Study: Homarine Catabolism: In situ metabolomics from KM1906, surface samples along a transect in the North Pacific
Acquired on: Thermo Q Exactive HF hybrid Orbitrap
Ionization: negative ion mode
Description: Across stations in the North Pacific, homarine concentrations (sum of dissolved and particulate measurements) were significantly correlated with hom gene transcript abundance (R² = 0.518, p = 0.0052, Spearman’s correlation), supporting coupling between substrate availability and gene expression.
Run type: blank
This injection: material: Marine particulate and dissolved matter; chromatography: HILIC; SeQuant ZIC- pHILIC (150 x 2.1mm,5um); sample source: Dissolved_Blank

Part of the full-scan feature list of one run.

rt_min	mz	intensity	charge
14.54	236.912	1.8e5	-
14.54	224.906	1.1e5	-
14.54	456.848	5.8e4	-
14.57	146.072	6.0e4	-
14.58	314.889	9.0e4	-
14.58	157.086	6.9e4	-
14.60	135.944	2.4e5	-
14.60	174.954	2.4e5	-
14.60	310.902	2.1e5	-
14.60	78.966	7.4e4	-
14.60	99.044	7.1e4	-
14.60	261.150	6.7e4	-
14.62	137.940	1.1e5	-
14.62	165.018	5.9e4	-
14.62	117.091	5.2e4	-
14.62	396.865	4.8e4	-
14.63	95.975	9.7e4	-
14.63	414.876	8.9e4	-
14.63	243.992	6.8e4	-
14.65	155.946	1.1e5	-
14.65	116.079	3.8e4	-
14.68	233.924	9.1e4	-
14.68	335.902	7.6e4	-
14.70	216.921	4.9e4	-
14.70	146.024	4.5e4	-
14.71	292.892	1.3e5	-
14.71	299.913	5.6e4	-
14.73	82.040	2.8e5	-
14.73	81.045	2.6e5	-
14.73	120.056	2.6e5	-
14.73	163.062	2.6e5	-
14.73	107.024	2.4e5	-
14.73	105.045	2.4e5	-
14.73	148.051	2.3e5	-
14.73	95.024	2.3e5	-
14.73	122.035	2.3e5	-
14.73	134.035	2.1e5	-
14.73	133.051	1.8e5	-
14.73	159.067	1.7e5	-
14.73	175.062	1.6e5	-
14.73	97.040	1.5e5	-
14.73	93.008	1.2e5	-
14.73	177.078	1.2e5	-
14.73	121.040	8.1e4	-
14.73	152.046	7.4e4	-
14.73	96.008	6.7e4	-
14.73	123.977	4.0e4	-
14.74	131.035	2.6e5	-
14.74	171.067	2.5e5	-
14.74	118.040	2.5e5	-
14.74	157.051	2.0e5	-
14.74	121.051	2.0e5	-
14.74	186.078	1.7e5	-
14.74	147.067	1.2e5	-
14.74	187.062	1.0e5	-
14.74	100.039	6.3e4	-
14.74	204.913	6.3e4	-
14.74	103.998	6.2e4	-
14.76	212.240	1.5e5	-
14.76	235.121	9.9e4	-
14.76	262.908	6.7e4	-
14.77	173.957	3.5e5	-
14.77	228.050	5.9e4	-
14.79	194.939	2.9e5	-
14.79	113.060	6.4e4	-
14.79	337.898	6.2e4	-
14.79	498.832	5.9e4	-
14.79	311.902	4.3e4	-
14.81	235.953	2.1e5	-
14.81	215.082	5.7e4	-
14.81	72.008	4.4e4	-
14.82	68.013	3.5e5	-
14.82	65.013	3.1e5	-
14.82	66.009	2.1e5	-
14.82	99.019	1.2e5	-
14.82	189.078	1.1e5	-
14.82	313.931	9.8e4	-
14.82	99.044	6.9e4	-
14.82	256.236	6.2e4	-
14.82	129.030	4.6e4	-
14.84	82.029	2.3e5	-
14.84	65.997	1.7e5	-
14.84	111.055	1.3e5	-
14.85	135.055	5.8e4	-
14.85	121.043	4.4e4	-
14.87	165.019	1.1e5	-
14.87	180.957	5.1e4	-
14.87	124.002	4.7e4	-
14.88	420.855	7.4e4	-
14.88	262.908	7.2e4	-
14.88	113.034	6.6e4	-
14.90	138.066	2.1e5	-
14.90	86.024	2.0e5	-
14.90	130.040	2.0e5	-
14.90	123.055	1.9e5	-
14.90	159.067	1.8e5	-
14.90	108.019	1.7e5	-
14.90	125.035	1.7e5	-
14.90	110.035	1.6e5	-
14.90	146.072	1.2e5	-
14.90	114.019	1.2e5	-
14.90	173.082	8.6e4	-
14.90	202.073	8.4e4	-
14.90	166.061	8.3e4	-
14.90	96.056	7.8e4	-
14.90	190.073	7.8e4	-
14.90	140.046	6.1e4	-
14.90	133.059	5.2e4	-
14.90	357.884	4.4e4	-
14.91	175.024	6.4e4	-
14.91	165.040	5.5e4	-
14.93	234.932	1.5e5	-
14.93	458.840	8.3e4	-
14.93	234.921	8.2e4	-
14.95	212.017	1.3e5	-
14.95	72.992	4.1e4	-
14.96	228.050	8.8e4	-
14.96	498.832	5.9e4	-
14.96	94.029	5.6e4	-
14.96	138.030	5.0e4	-
14.98	61.009	7.3e4	-
14.98	61.027	5.7e4	-
14.99	94.992	6.1e4	-
14.99	116.024	5.9e4	-
14.99	112.998	5.7e4	-
15.01	237.124	8.8e4	-
15.01	129.018	3.9e4	-
15.02	211.912	2.4e5	-
15.02	172.062	9.1e4	-
15.02	198.078	8.7e4	-
15.02	146.097	7.6e4	-
15.02	119.024	7.5e4	-
15.02	152.046	5.1e4	-
15.02	123.911	4.3e4	-
15.04	127.039	5.5e4	-
15.04	170.027	4.1e4	-
15.06	133.040	6.2e4	-
15.06	110.024	5.5e4	-
15.07	93.017	6.2e4	-
15.10	78.966	6.9e4	-
15.10	376.891	4.7e4	-
15.12	195.992	1.5e5	-
15.12	259.921	5.8e4	-
15.12	113.034	5.4e4	-
15.12	121.043	4.2e4	-
15.13	360.889	5.9e4	-
15.15	157.086	4.2e4	-
15.17	117.928	2.6e5	-
15.17	61.027	5.2e4	-
15.18	227.033	6.7e4	-
15.18	74.992	5.0e4	-
15.20	131.035	2.8e5	-
15.20	157.051	2.5e5	-
15.20	162.066	1.8e5	-
15.20	121.040	1.3e5	-
15.20	160.051	1.2e5	-
15.20	90.009	1.2e5	-
15.20	116.024	8.3e4	-
15.20	96.056	7.9e4	-
15.20	202.073	5.6e4	-
15.20	123.982	4.0e4	-
15.23	114.019	6.6e4	-
15.23	172.062	6.4e4	-
15.24	240.871	1.0e5	-
15.24	236.870	6.9e4	-
15.26	161.008	8.4e4	-
15.26	157.011	8.3e4	-
15.28	212.235	2.8e5	-
15.28	117.018	2.5e5	-
15.28	184.967	9.3e4	-
15.28	111.019	9.0e4	-
15.28	498.832	7.1e4	-
15.28	123.019	5.6e4	-
15.28	93.017	5.1e4	-
15.29	61.001	3.3e5	-
15.29	336.899	2.8e5	-
15.29	294.904	8.4e4	-
15.29	117.091	8.1e4	-
15.29	300.904	7.2e4	-
15.29	290.894	5.5e4	-
15.31	212.132	1.4e5	-
15.32	65.013	3.2e5	-
15.32	130.040	3.0e5	-
15.32	118.040	2.9e5	-
15.32	107.024	2.4e5	-
15.32	66.009	2.0e5	-
15.32	95.024	1.7e5	-
15.32	187.062	1.6e5	-
15.32	190.073	1.3e5	-
15.32	99.019	9.7e4	-
15.32	237.871	9.0e4	-
15.32	237.124	8.9e4	-
15.32	173.082	7.3e4	-
15.32	180.958	5.2e4	-
15.34	135.035	7.4e4	-
15.35	95.975	9.4e4	-
15.37	177.078	1.4e5	-
15.37	380.863	9.2e4	-
15.37	184.062	6.3e4	-
15.37	93.019	6.2e4	-
